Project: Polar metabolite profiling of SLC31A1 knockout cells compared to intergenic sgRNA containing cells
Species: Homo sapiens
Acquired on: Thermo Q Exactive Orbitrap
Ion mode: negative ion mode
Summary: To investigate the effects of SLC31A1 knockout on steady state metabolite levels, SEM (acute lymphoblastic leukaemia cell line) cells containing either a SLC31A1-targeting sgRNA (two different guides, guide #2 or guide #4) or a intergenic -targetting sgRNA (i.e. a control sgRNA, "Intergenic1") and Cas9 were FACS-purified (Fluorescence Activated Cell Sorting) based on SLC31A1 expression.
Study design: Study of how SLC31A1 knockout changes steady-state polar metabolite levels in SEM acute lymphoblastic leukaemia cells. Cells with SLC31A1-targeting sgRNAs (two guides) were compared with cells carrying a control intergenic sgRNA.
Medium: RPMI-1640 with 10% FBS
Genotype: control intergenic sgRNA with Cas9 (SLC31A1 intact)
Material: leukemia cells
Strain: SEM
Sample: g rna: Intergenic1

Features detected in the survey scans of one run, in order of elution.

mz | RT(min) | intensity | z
322.059 | 7.89 | 9.2e5 | -
186.041 | 7.89 | 8.3e5 | -
328.036 | 7.89 | 7.2e5 | -
208.993 | 7.89 | 5.7e5 | -
365.073 | 7.89 | 5.2e5 | -
404.064 | 7.89 | 4.7e5 | -
118.014 | 7.89 | 4.0e5 | -
389.053 | 7.89 | 3.5e5 | -
419.035 | 7.89 | 3.4e5 | -
102.019 | 7.89 | 3.3e5 | -
347.043 | 7.89 | 3.2e5 | -
407.099 | 7.89 | 2.9e5 | -
258.062 | 7.89 | 2.9e5 | -
433.079 | 7.89 | 2.8e5 | -
340.034 | 7.89 | 2.6e5 | -
419.064 | 7.89 | 2.4e5 | -
283.046 | 7.89 | 2.2e5 | -
260.058 | 7.91 | 1.5e6 | -
269.030 | 7.91 | 1.0e6 | -
485.126 | 7.91 | 8.4e5 | -
364.069 | 7.91 | 6.1e5 | -
403.088 | 7.91 | 4.9e5 | -
286.970 | 7.91 | 4.6e5 | -
294.083 | 7.91 | 4.5e5 | -
390.048 | 7.91 | 3.8e5 | -
249.025 | 7.91 | 2.9e5 | -
392.064 | 7.91 | 2.8e5 | -
380.101 | 7.91 | 2.6e5 | -
332.071 | 7.91 | 2.0e5 | -
431.064 | 7.91 | 2.0e5 | -
229.035 | 7.93 | 2.1e6 | 1
323.062 | 7.93 | 2.1e6 | 1
261.061 | 7.93 | 1.5e6 | -
293.068 | 7.93 | 1.4e6 | -
416.064 | 7.93 | 1.0e6 | -
272.089 | 7.93 | 7.9e5 | -
230.067 | 7.93 | 5.1e5 | -
393.095 | 7.93 | 4.5e5 | -
231.067 | 7.93 | 3.5e5 | -
494.095 | 7.93 | 3.2e5 | -
244.046 | 7.93 | 3.0e5 | -
318.064 | 7.93 | 2.8e5 | -
195.030 | 7.93 | 2.7e5 | -
142.014 | 7.93 | 2.6e5 | -
423.035 | 7.93 | 2.6e5 | -
168.030 | 7.93 | 2.5e5 | -
261.025 | 7.93 | 2.4e5 | -
345.047 | 7.93 | 2.4e5 | -
495.127 | 7.93 | 2.3e5 | -
439.032 | 7.93 | 2.3e5 | -
464.085 | 7.93 | 2.0e5 | -
151.040 | 7.93 | 1.9e5 | -
256.046 | 7.93 | 1.9e5 | -
146.046 | 7.93 | 1.8e5 | -
162.041 | 7.95 | 1.3e6 | -
199.025 | 7.95 | 1.3e6 | -
391.080 | 7.95 | 1.2e6 | 1
111.009 | 7.95 | 6.9e5 | -
361.078 | 7.95 | 6.2e5 | -
200.037 | 7.95 | 5.7e5 | -
259.062 | 7.95 | 4.4e5 | -
394.938 | 7.95 | 3.3e5 | -
276.053 | 7.95 | 3.2e5 | -
174.041 | 7.95 | 3.0e5 | -
610.995 | 7.95 | 2.9e5 | -
376.069 | 7.95 | 2.7e5 | -
161.046 | 7.95 | 2.3e5 | -
246.062 | 7.95 | 2.3e5 | -
313.057 | 7.95 | 2.1e5 | -
432.059 | 7.95 | 1.9e5 | -
275.999 | 7.95 | 1.9e5 | -
275.041 | 7.97 | 1.3e6 | -
265.056 | 7.97 | 1.1e6 | -
289.056 | 7.97 | 1.1e6 | -
262.057 | 7.97 | 9.9e5 | -
172.025 | 7.97 | 8.8e5 | -
331.048 | 7.97 | 7.8e5 | -
221.030 | 7.97 | 7.1e5 | -
393.068 | 7.97 | 5.1e5 | -
415.068 | 7.97 | 4.4e5 | -
245.971 | 7.97 | 4.3e5 | -
216.051 | 7.97 | 4.2e5 | -
387.104 | 7.97 | 4.1e5 | -
387.057 | 7.97 | 3.8e5 | -
170.046 | 7.97 | 3.5e5 | -
197.977 | 7.97 | 3.5e5 | -
319.047 | 7.97 | 3.5e5 | -
294.009 | 7.97 | 3.4e5 | -
401.123 | 7.97 | 3.2e5 | -
320.070 | 7.97 | 3.0e5 | -
181.014 | 7.97 | 2.9e5 | -
371.062 | 7.97 | 2.8e5 | -
205.035 | 7.97 | 2.7e5 | -
436.091 | 7.97 | 2.6e5 | -
139.004 | 7.97 | 2.6e5 | -
199.042 | 7.97 | 2.4e5 | -
157.014 | 7.97 | 2.4e5 | -
331.059 | 7.97 | 2.3e5 | -
315.036 | 7.97 | 2.3e5 | -
272.077 | 7.97 | 2.1e5 | -
379.978 | 7.97 | 2.0e5 | -
347.079 | 7.97 | 1.9e5 | -
450.106 | 7.97 | 1.8e5 | -
136.994 | 7.97 | 1.8e5 | -
373.078 | 7.97 | 1.7e5 | -
359.062 | 7.99 | 1.6e6 | -
170.010 | 7.99 | 1.5e6 | -
303.072 | 7.99 | 7.5e5 | -
100.040 | 7.99 | 7.0e5 | -
317.052 | 7.99 | 6.8e5 | -
126.020 | 7.99 | 6.3e5 | -
299.041 | 7.99 | 6.0e5 | -
167.994 | 7.99 | 5.8e5 | -
175.025 | 7.99 | 5.8e5 | -
406.080 | 7.99 | 5.6e5 | -
414.048 | 7.99 | 5.4e5 | -
375.057 | 7.99 | 5.2e5 | -
392.100 | 7.99 | 5.2e5 | -
271.046 | 7.99 | 5.0e5 | -
197.996 | 7.99 | 3.6e5 | -
194.993 | 7.99 | 3.6e5 | -
200.104 | 7.99 | 3.4e5 | -
394.992 | 7.99 | 3.3e5 | -
264.044 | 7.99 | 3.1e5 | -
185.987 | 7.99 | 2.8e5 | -
417.067 | 7.99 | 2.6e5 | -
626.954 | 7.99 | 2.3e5 | -
202.053 | 7.99 | 2.2e5 | -
343.067 | 7.99 | 1.9e5 | -
199.072 | 7.99 | 1.9e5 | -
331.067 | 8.01 | 1.3e6 | -
790.942 | 8.01 | 1.1e6 | 1
249.061 | 8.01 | 8.1e5 | -
321.063 | 8.01 | 7.6e5 | -
245.030 | 8.01 | 7.5e5 | -
347.062 | 8.01 | 7.3e5 | -
333.083 | 8.01 | 6.0e5 | -
348.074 | 8.01 | 5.5e5 | -
95.980 | 8.01 | 4.1e5 | -
566.966 | 8.01 | 4.0e5 | -
276.072 | 8.01 | 3.7e5 | -
137.024 | 8.01 | 3.3e5 | -
257.030 | 8.01 | 3.2e5 | -
277.943 | 8.01 | 3.0e5 | -
250.002 | 8.01 | 2.9e5 | -
158.046 | 8.01 | 2.7e5 | -
316.067 | 8.01 | 2.5e5 | -
397.099 | 8.01 | 2.4e5 | -
413.053 | 8.01 | 2.4e5 | -
226.036 | 8.01 | 2.3e5 | -
189.041 | 8.01 | 1.9e5 | -
229.976 | 8.03 | 1.6e6 | -
389.074 | 8.03 | 1.2e6 | -
304.073 | 8.03 | 9.9e5 | -
399.089 | 8.03 | 6.5e5 | -
259.046 | 8.03 | 5.7e5 | -
423.095 | 8.03 | 5.3e5 | -
390.104 | 8.03 | 5.0e5 | -
363.057 | 8.03 | 4.9e5 | -
405.084 | 8.03 | 4.6e5 | -
390.085 | 8.03 | 4.2e5 | -
492.080 | 8.03 | 4.1e5 | -
419.083 | 8.03 | 3.7e5 | -
389.063 | 8.03 | 3.5e5 | -
96.977 | 8.03 | 3.2e5 | -
405.059 | 8.03 | 3.0e5 | -
198.021 | 8.03 | 2.9e5 | -
197.994 | 8.03 | 2.8e5 | -
274.057 | 8.03 | 2.7e5 | -
798.969 | 8.03 | 2.7e5 | -
462.070 | 8.03 | 2.7e5 | -
273.025 | 8.03 | 2.7e5 | -
377.090 | 8.03 | 2.5e5 | -
183.013 | 8.03 | 2.3e5 | -
350.975 | 8.03 | 2.3e5 | -
445.079 | 8.03 | 2.3e5 | -
227.067 | 8.03 | 2.2e5 | -
446.075 | 8.03 | 2.1e5 | -
339.036 | 8.03 | 2.1e5 | -
359.079 | 8.05 | 1.3e6 | -
197.009 | 8.05 | 1.1e6 | -
184.025 | 8.05 | 9.9e5 | -
625.951 | 8.05 | 8.5e5 | -
191.056 | 8.05 | 7.2e5 | -
288.072 | 8.05 | 6.1e5 | -
143.035 | 8.05 | 5.6e5 | -
160.025 | 8.05 | 5.3e5 | -
278.068 | 8.05 | 4.8e5 | -
110.991 | 8.05 | 4.8e5 | -
306.082 | 8.05 | 4.3e5 | -
262.074 | 8.05 | 3.9e5 | -
689.027 | 8.05 | 3.8e5 | -
378.085 | 8.05 | 3.8e5 | -
377.073 | 8.05 | 3.6e5 | -
406.067 | 8.05 | 3.4e5 | -
358.047 | 8.05 | 2.9e5 | -
203.020 | 8.05 | 2.9e5 | -
286.057 | 8.05 | 2.9e5 | -
218.067 | 8.05 | 2.8e5 | -
388.069 | 8.05 | 2.8e5 | -
